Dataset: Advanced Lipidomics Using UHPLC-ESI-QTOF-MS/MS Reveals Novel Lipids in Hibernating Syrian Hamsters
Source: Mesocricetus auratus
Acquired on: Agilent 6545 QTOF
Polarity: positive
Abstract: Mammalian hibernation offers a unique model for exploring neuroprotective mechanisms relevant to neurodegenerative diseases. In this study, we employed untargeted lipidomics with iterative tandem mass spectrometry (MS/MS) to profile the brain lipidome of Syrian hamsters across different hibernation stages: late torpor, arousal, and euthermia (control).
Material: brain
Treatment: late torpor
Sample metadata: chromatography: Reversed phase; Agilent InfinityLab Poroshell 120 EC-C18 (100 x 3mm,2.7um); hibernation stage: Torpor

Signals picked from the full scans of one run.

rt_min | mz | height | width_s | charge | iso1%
3.68 | 455.313 | 8.4e3 | 6 | 1 | 29
3.68 | 523.410 | 6.5e3 | 5 | 1 | 37
3.73 | 444.381 | 4.8e5 | 4 | 1 | 23
3.73 | 228.196 | 3.8e4 | 4 | 1 | 12
3.73 | 408.308 | 2.0e4 | 4 | - | -
3.73 | 632.392 | 1.0e4 | 5 | 1 | 37
3.75 | 628.194 | 1.9e4 | 5 | 1 | 59
3.75 | 669.221 | 1.1e4 | 5 | 1 | 57
3.78 | 688.454 | 1.0e4 | 5 | 1 | 41
3.85 | 328.321 | 1.5e4 | 5 | 1 | 18
3.87 | 646.408 | 1.0e4 | 4 | 1 | 37
3.90 | 466.329 | 1.3e4 | 4 | 1 | 30
3.93 | 444.380 | 3.5e5 | 5 | 1 | 23
3.93 | 824.565 | 2.8e4 | 5 | 1 | 41
3.93 | 228.196 | 2.3e4 | 5 | 1 | 15
3.93 | 408.308 | 1.1e4 | 5 | - | -
3.93 | 244.191 | 6.7e3 | 5 | 1 | 16
3.97 | 792.574 | 2.0e4 | 8 | 1 | 43
3.98 | 808.569 | 2.4e4 | 12 | 1 | 46
4.00 | 830.550 | 7.1e3 | 11 | 1 | 48
4.03 | 457.327 | 8.2e3 | 6 | 1 | 31
4.05 | 399.369 | 1.1e4 | 4 | 1 | 29
4.13 | 428.388 | 9.3e3 | 8 | - | -
4.13 | 394.347 | 8.3e3 | 8 | 1 | 28
4.20 | 381.297 | 1.1e4 | 5 | - | -
4.22 | 536.371 | 7.2e3 | 5 | 1 | 31
4.23 | 382.440 | 6.8e3 | 39 | 1 | 33
4.30 | 497.395 | 1.2e4 | 5 | 1 | 26
4.31 | 702.213 | 1.5e4 | 5 | 1 | 69
4.31 | 439.342 | 1.2e4 | 6 | 1 | 28
4.31 | 743.240 | 7.0e3 | 4 | 1 | 58
4.33 | 381.297 | 5.9e4 | 7 | 1 | 20
4.33 | 359.316 | 3.1e4 | 6 | 1 | 25
4.33 | 391.284 | 2.8e4 | 7 | 1 | 26
4.33 | 376.342 | 1.2e4 | 6 | 1 | 21
4.33 | 341.305 | 1.1e4 | 6 | 1 | 24
4.33 | 149.023 | 7.1e3 | 18 | 1 | 12
4.33 | 783.663 | 6.5e3 | 6 | 1 | 45
4.33 | 747.592 | 6.3e3 | 4 | - | -
4.35 | 449.337 | 9.6e3 | 65 | - | -
4.38 | 367.336 | 9.0e4 | 5 | 1 | 28
4.38 | 385.346 | 3.6e4 | 5 | 1 | 25
4.38 | 409.321 | 9.0e3 | 9 | 1 | 25
4.38 | 395.305 | 8.6e3 | 11 | 1 | 22
4.38 | 423.335 | 7.0e3 | 7 | - | -
4.40 | 788.543 | 2.7e4 | 11 | 1 | 45
4.40 | 790.557 | 1.4e4 | 6 | 1 | 48
4.40 | 635.463 | 7.8e3 | 4 | 1 | 37
4.41 | 371.316 | 1.5e4 | 24 | 1 | 26
4.45 | 401.342 | 5.5e5 | 4 | 1 | 25
4.45 | 823.658 | 7.0e4 | 4 | 1 | 48
4.50 | 764.544 | 1.9e4 | 11 | 1 | 46
4.58 | 748.548 | 2.4e4 | 9 | 1 | 39
4.58 | 399.325 | 1.3e4 | 5 | 1 | 33
4.61 | 763.558 | 6.4e3 | 6 | - | -
4.65 | 368.425 | 2.4e4 | 54 | - | -
4.65 | 746.533 | 1.1e4 | 9 | 1 | 48
4.70 | 788.543 | 2.0e4 | 5 | 1 | 41
4.70 | 806.554 | 1.2e4 | 31 | 1 | 47
4.71 | 581.452 | 1.9e4 | 6 | 1 | 38
4.71 | 790.559 | 1.4e4 | 11 | 1 | 44
4.80 | 763.559 | 8.5e3 | 6 | - | -
4.81 | 369.429 | 7.2e3 | 53 | 1 | 16
4.83 | 817.258 | 1.2e4 | 4 | 1 | 79
4.83 | 776.232 | 1.1e4 | 4 | 1 | 71
4.85 | 772.548 | 1.5e4 | 8 | 1 | 44
4.90 | 591.473 | 1.0e4 | 6 | 1 | 34
4.95 | 776.581 | 2.5e5 | 6 | 1 | 42
4.98 | 338.342 | 1.5e4 | 5 | 1 | 21
5.03 | 802.595 | 2.4e4 | 7 | 1 | 46
5.03 | 814.557 | 1.9e4 | 9 | 1 | 44
5.05 | 654.578 | 1.8e4 | 8 | 1 | 45
5.05 | 638.583 | 1.4e4 | 9 | 1 | 41
5.05 | 1065.041 | 8.7e3 | 6 | 2 | 98
5.05 | 1087.025 | 6.7e3 | 5 | 2 | 97
5.10 | 409.326 | 6.3e3 | 5 | 1 | 26
5.11 | 748.548 | 9.2e3 | 13 | - | -
5.16 | 636.567 | 1.3e4 | 6 | 1 | 41
5.18 | 800.578 | 8.7e3 | 9 | - | -
5.20 | 776.581 | 3.2e5 | 7 | 1 | 42
5.20 | 792.576 | 3.1e5 | 6 | 1 | 41
5.20 | 850.628 | 2.2e4 | 4 | 1 | 40
5.20 | 798.562 | 1.8e4 | 8 | 1 | 46
5.20 | 834.632 | 1.4e4 | 5 | 1 | 46
5.21 | 818.590 | 9.7e3 | 16 | - | -
5.30 | 774.565 | 1.1e5 | 11 | 1 | 43
5.30 | 802.595 | 1.6e4 | 11 | 1 | 47
5.53 | 657.235 | 1.8e4 | 6 | 1 | 30
5.53 | 941.476 | 8.9e3 | 6 | 2 | 86
5.58 | 774.564 | 5.2e4 | 7 | - | -
5.66 | 820.606 | 1.1e4 | 23 | 1 | 47
5.71 | 367.336 | 1.5e4 | 7 | 1 | 26
5.78 | 804.610 | 1.5e4 | 7 | 1 | 49
5.80 | 429.373 | 1.2e4 | 6 | - | -
5.86 | 775.567 | 8.1e3 | 7 | - | -
6.11 | 776.580 | 4.9e4 | 10 | 1 | 42
6.11 | 820.606 | 1.8e4 | 7 | 1 | 49
6.13 | 804.610 | 1.6e4 | 9 | 1 | 47
6.23 | 589.461 | 1.5e4 | 27 | 1 | 36
6.28 | 802.595 | 9.7e3 | 22 | 1 | 46
